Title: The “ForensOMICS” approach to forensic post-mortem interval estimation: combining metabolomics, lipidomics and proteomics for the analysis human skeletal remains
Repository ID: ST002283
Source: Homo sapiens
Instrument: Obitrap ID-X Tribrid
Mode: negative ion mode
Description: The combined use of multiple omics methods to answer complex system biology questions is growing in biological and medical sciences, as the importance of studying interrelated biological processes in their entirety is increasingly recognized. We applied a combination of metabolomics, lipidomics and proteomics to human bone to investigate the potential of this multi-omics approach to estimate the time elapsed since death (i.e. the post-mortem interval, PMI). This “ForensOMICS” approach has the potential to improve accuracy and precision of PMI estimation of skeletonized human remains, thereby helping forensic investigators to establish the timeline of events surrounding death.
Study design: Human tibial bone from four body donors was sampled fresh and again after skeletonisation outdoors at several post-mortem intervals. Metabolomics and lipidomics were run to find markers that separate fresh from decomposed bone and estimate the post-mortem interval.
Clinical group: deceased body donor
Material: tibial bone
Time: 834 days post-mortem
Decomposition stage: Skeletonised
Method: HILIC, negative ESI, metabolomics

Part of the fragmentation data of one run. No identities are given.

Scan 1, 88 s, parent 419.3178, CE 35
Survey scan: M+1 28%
strong (>30%): 89.0238 357.2813
medium (5-30%): 80.0029 103.9821 104.0748 138.1339 251.1687 375.2726 383.7362

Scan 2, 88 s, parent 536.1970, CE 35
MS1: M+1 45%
strong (>30%): 97.0494 225.9986 358.0952 490.1913
medium (5-30%): 132.0319 142.0722 306.1866 394.8518 507.0316

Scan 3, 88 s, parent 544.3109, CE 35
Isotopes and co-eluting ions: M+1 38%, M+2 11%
strong (>30%): 482.2956 500.3052
medium (5-30%): 112.0831 159.0448 298.0928 338.0301 370.3304 472.9930 515.2952 521.8419

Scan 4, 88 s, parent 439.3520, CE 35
strong (>30%): 66.0514 73.8814 297.1847 310.1918 393.1286

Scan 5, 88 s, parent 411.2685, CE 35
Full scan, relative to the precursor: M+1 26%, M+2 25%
strong (>30%): 111.9971 149.8874 242.7737 291.1587 369.4312 395.2258

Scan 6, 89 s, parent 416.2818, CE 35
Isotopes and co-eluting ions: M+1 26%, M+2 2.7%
strong (>30%): 84.0085 221.2283
medium (5-30%): 128.0426 144.1876 151.0529 195.2503

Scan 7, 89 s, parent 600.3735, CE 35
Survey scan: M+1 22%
strong (>30%): 79.9271 205.0067 324.7396 511.0157 532.8077 554.3684

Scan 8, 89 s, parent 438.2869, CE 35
strong (>30%): 69.0674 111.0266 217.1176 325.7324 394.2076

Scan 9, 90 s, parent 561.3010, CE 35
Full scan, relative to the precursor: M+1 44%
strong (>30%): 173.4078
medium (5-30%): 78.7486 158.4560 174.1556 198.2918 230.0431

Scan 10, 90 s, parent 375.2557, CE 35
strong (>30%): 78.0278 115.0629 124.8845 177.8818 303.8158 328.9120

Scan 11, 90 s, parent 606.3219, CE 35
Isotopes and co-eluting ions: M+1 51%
strong (>30%): 91.9978 230.9346 238.1594 286.2749 321.0023 465.7359

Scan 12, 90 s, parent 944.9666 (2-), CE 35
strong (>30%): 173.4086 944.9691
medium (5-30%): 153.0666 186.4801 198.3495 217.8336 287.4013 295.1780 338.7879 350.9884 509.6230 633.9791 800.8077 1172.9901 1334.7181 1471.0604 1880.5519

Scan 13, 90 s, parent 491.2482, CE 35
strong (>30%): 100.9329 115.9200 158.9747
medium (5-30%): 82.9775 169.0932 214.8866 331.2646 420.8651 445.3527

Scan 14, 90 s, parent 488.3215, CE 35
strong (>30%): 90.0220 94.8644 111.0436 112.9851 130.1299 130.1360 143.8841 176.9283 182.9674 195.7785 427.8421

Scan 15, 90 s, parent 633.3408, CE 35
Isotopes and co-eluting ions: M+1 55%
strong (>30%): 89.0435 95.1171 99.0614 120.9074 165.8674 167.0285 231.7707 456.5527

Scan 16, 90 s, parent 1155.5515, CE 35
strong (>30%): 116.9562 124.9002 126.1274 171.9586 211.2529 245.7946 304.9507 643.6456 762.1713

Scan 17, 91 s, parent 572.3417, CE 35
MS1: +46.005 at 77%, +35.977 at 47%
strong (>30%): 185.1972 231.1342 297.3028 301.0227 433.4232 480.2971 526.3373

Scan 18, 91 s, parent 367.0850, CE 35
strong (>30%): 171.1336 230.1782 261.1305 269.7555 278.8236 295.1012 367.0850

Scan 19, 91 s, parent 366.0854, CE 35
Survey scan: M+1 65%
strong (>30%): 63.0199 74.0339 89.9110 123.9571 191.7805 366.0861

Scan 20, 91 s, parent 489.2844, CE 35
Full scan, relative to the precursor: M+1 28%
strong (>30%): 68.9952 112.9849

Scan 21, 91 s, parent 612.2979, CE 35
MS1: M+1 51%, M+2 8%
strong (>30%): 112.9849
medium (5-30%): 80.1135 168.9893 250.8557 367.4114 442.4016 590.7469

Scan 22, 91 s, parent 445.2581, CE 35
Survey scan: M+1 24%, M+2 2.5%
strong (>30%): 68.9952 112.9849
medium (5-30%): 113.9882

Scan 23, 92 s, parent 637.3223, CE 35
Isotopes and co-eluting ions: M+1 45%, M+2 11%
strong (>30%): 112.9849
medium (5-30%): 86.9101 93.0992 122.8587 190.8346 270.9263 445.8811

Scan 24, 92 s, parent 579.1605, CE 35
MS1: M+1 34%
strong (>30%): 112.9849
medium (5-30%): 178.0656 221.9224 242.7234 244.2001 249.2978 315.0768 387.7485

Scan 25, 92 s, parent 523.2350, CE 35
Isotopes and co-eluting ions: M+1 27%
strong (>30%): 112.9849 464.0638
medium (5-30%): 73.0634 74.9208 99.8922 106.0991 192.2488 281.3256 408.4534 500.2067

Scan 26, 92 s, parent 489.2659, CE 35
strong (>30%): 68.9952 112.9849

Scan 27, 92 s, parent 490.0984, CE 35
strong (>30%): 112.9849
medium (5-30%): 68.9952
weak (<5%): 80.0713 94.1061 113.9882 258.1721

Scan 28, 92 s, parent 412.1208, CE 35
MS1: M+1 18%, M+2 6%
strong (>30%): 68.9952 112.9849

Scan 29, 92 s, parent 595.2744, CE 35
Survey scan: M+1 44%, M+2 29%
strong (>30%): 112.9849
medium (5-30%): 152.8392 518.8313

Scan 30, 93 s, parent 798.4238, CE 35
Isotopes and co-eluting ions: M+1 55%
strong (>30%): 112.9849 113.9392 170.0402 200.9424 202.2566 268.9014 280.1906 405.7902 457.9678 473.9777 492.0600 621.6898 668.3108
medium (5-30%): 89.9714 98.8693

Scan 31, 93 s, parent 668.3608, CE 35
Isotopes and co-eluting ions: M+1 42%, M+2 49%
strong (>30%): 112.9849
medium (5-30%): 111.0738 121.9007 268.1637 487.7651 502.0005 603.6104 603.9181

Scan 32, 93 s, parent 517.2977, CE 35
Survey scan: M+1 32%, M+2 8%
strong (>30%): 112.9849
medium (5-30%): 107.0587 113.9882
weak (<5%): 112.9058 124.8758 148.0616 223.1029 258.9302 272.2923 401.9798 412.8521 482.8170

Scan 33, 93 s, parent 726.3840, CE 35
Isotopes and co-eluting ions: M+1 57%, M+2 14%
strong (>30%): 112.9857
medium (5-30%): 112.9809 124.8858 156.9988 258.9936 285.7905 301.1770 343.4084 509.4431 509.8397 711.4927

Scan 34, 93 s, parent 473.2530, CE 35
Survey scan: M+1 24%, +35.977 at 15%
strong (>30%): 68.9952 112.9849
weak (<5%): 357.9049

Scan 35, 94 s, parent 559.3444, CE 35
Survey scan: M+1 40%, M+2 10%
strong (>30%): 112.9849
medium (5-30%): 113.9883

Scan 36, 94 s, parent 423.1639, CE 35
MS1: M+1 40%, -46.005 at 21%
strong (>30%): 112.9850 293.1016 423.1647
medium (5-30%): 68.9953 89.0240 121.0290 161.0075 190.9980 216.9476 251.0906 304.7881

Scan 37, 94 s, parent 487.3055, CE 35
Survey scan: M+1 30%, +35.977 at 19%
strong (>30%): 112.9849
medium (5-30%): 68.9952 107.0960 138.0996 416.8555 455.4567
weak (<5%): 177.0313 296.0414 303.3701

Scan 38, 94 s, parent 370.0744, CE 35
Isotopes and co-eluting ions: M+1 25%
strong (>30%): 68.9952 112.9849
weak (<5%): 208.1388

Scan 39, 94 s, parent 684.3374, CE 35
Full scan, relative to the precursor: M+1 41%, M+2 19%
strong (>30%): 112.9848
medium (5-30%): 107.1193 149.1184 182.9068 298.9319 375.0963 458.0103 473.6770

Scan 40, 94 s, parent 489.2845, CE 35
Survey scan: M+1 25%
strong (>30%): 68.9952 112.9849
medium (5-30%): 430.1035

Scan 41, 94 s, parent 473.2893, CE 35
strong (>30%): 68.9952 112.9849
weak (<5%): 73.8987 97.8814 145.9184 157.8698 284.1505 333.1314 376.7637

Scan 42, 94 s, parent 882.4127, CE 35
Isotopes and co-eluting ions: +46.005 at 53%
strong (>30%): 107.0977 115.9613 151.1601 156.1489 208.2036 209.2368 229.8542 275.9965 298.7413 369.4121 424.8477 434.3391 439.7024 451.1938 535.7419 721.8022 836.4397 882.4078

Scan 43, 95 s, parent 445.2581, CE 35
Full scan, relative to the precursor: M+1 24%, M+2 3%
strong (>30%): 68.9952 112.9849

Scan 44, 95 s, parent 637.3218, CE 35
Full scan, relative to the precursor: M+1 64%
strong (>30%): 112.9848
medium (5-30%): 93.0838 100.0737 125.0815 294.9991 390.4809

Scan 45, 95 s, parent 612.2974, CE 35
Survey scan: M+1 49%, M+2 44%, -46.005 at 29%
strong (>30%): 112.9849
weak (<5%): 99.0731 154.0266 167.9489 427.5022 484.4189 568.2170

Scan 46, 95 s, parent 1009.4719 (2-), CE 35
strong (>30%): 173.4086 962.9924 1009.4659 1918.1627
medium (5-30%): 173.9453 203.9969 259.6500 268.5712 289.6721 617.4598 909.6808 963.4854 964.4845 971.0760 985.9770 986.0839 1898.9395 1917.9055

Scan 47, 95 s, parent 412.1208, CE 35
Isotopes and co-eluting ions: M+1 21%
strong (>30%): 68.9952 112.9849

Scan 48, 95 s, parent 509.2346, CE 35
strong (>30%): 509.2339
medium (5-30%): 83.9926 107.1010 112.9850 153.0723 169.0612 185.0913 197.8298 317.8444 322.2395 391.8433

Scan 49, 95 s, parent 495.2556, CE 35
strong (>30%): 495.2556
medium (5-30%): 78.9163 82.9365 99.0619 112.9849 118.9035 134.8911 149.9160 227.8417 269.1609 322.1621

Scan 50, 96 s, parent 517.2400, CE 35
strong (>30%): 112.9849
medium (5-30%): 517.2401

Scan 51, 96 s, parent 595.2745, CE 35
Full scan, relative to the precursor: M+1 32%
strong (>30%): 112.9850 218.9851 595.2777
medium (5-30%): 107.1181 183.1704 191.0834 251.0915 400.8806 548.6821

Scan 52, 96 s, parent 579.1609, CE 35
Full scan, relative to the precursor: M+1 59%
strong (>30%): 112.9849
medium (5-30%): 268.9480 403.7093 492.8510

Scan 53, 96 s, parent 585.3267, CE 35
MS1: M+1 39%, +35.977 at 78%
strong (>30%): 125.0964 171.1019 585.3261
medium (5-30%): 74.9780 86.0618 107.0971 107.1157 112.9852 177.1142 185.1284 187.0963 192.0440 431.2287 539.2617 545.7792 547.2520

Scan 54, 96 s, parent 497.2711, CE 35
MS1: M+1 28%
strong (>30%): 497.2711
medium (5-30%): 91.9633 97.9411 112.9850 114.0556 124.9519 125.0668 139.0484 146.1368 161.7978 171.0762 175.2128 328.8510 351.7476

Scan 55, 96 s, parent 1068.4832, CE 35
strong (>30%): 108.8999 152.8819 228.7882 371.2371 372.8738 518.4905 794.6878 1023.5027

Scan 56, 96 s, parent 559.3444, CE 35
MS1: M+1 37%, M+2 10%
strong (>30%): 112.9850
weak (<5%): 113.9886 433.6712

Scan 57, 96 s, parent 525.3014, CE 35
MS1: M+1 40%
strong (>30%): 525.3024
medium (5-30%): 112.9850 226.1545 281.1972 283.1764 299.2062 337.1873 479.2254
weak (<5%): 175.7971 186.1239 191.9674 214.1553 324.1171 449.9745 485.2983

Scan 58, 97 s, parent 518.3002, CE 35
strong (>30%): 112.9849
medium (5-30%): 172.8081 222.1234 228.2317 230.8016 240.1342 334.1500 444.1369 460.2177 479.5169

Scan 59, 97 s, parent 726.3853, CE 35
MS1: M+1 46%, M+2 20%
strong (>30%): 112.9856
medium (5-30%): 95.1274 260.0008 454.8415 518.4955 542.5464 545.2411 580.3031 590.5530 681.3329

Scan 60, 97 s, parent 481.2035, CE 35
strong (>30%): 112.9849 481.2042
medium (5-30%): 104.9215 113.0364 119.1334 151.8671 285.3278 393.1674

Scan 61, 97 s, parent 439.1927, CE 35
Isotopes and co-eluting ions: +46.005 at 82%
strong (>30%): 68.9952 112.9849
medium (5-30%): 84.0950 178.0878 202.8849 411.1982

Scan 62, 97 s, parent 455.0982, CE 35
strong (>30%): 112.9849 391.2324
medium (5-30%): 68.9952 74.8759 89.0820 107.1116 114.9861 124.9407 314.1997 356.3331 409.2427

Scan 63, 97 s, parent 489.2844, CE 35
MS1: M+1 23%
strong (>30%): 112.9849
medium (5-30%): 68.9952 430.1040
weak (<5%): 399.1967 453.2446

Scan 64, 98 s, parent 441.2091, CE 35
strong (>30%): 112.9848
medium (5-30%): 68.9952 78.0676 90.9778 123.1498 204.0492 395.2044 441.2080
weak (<5%): 73.9563 125.8432 263.9101 399.4912

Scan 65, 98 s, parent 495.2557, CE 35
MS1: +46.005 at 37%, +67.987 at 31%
strong (>30%): 112.9849 451.2296
medium (5-30%): 90.9839 95.0970 138.8374 165.0680 171.0768 219.9171 229.1294 259.3146 266.7343 416.4411 429.0238 429.0587 451.1949 472.6517

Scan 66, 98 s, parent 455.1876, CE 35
strong (>30%): 112.9849 391.2325
medium (5-30%): 68.9952 337.3590 409.1884 409.2182 409.2447

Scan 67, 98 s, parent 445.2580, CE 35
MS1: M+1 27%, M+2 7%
strong (>30%): 68.9952 112.9849

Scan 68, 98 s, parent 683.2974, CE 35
strong (>30%): 112.9849 638.3167 638.3669
medium (5-30%): 97.8755 109.1305 115.0046 118.9782 121.9437 124.8799 192.8828 210.8019 239.8571 560.2770 610.3459

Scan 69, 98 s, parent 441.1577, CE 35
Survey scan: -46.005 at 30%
strong (>30%): 68.9952 112.9849
medium (5-30%): 316.9815 395.2035
weak (<5%): 69.9384 77.0780 88.9583 89.1253 168.0766 184.0499 242.8651

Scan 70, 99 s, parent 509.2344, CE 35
strong (>30%): 112.9850 283.1762 463.2293 509.2332
medium (5-30%): 96.1115 110.0240 125.9668 127.0508 159.1893 167.0822 170.0928 243.7741 265.1660 451.2303 463.1957 465.2793 488.9000

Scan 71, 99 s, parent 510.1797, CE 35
strong (>30%): 112.9849
medium (5-30%): 96.9594 124.8700 153.0660 155.0821 205.7988 252.2734 279.7561 348.8924 371.7643 389.0477 412.1149 464.2258

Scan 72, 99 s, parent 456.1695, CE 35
strong (>30%): 112.9848 410.2022
medium (5-30%): 68.9951 77.0692 124.9316 127.0505 143.0817 355.1514 392.1902 392.2338 410.1684 410.2395

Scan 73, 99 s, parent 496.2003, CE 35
strong (>30%): 112.9848
medium (5-30%): 117.0620 153.0666 164.0341 203.8898 210.9109 298.7952 450.2354

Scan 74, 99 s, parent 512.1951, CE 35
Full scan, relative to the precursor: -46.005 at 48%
strong (>30%): 112.9849 466.2422
medium (5-30%): 93.9656 124.9355 139.1860 257.8505 260.2610 278.2678 313.0656 334.0746 336.7762 436.4181 459.7953 466.1724
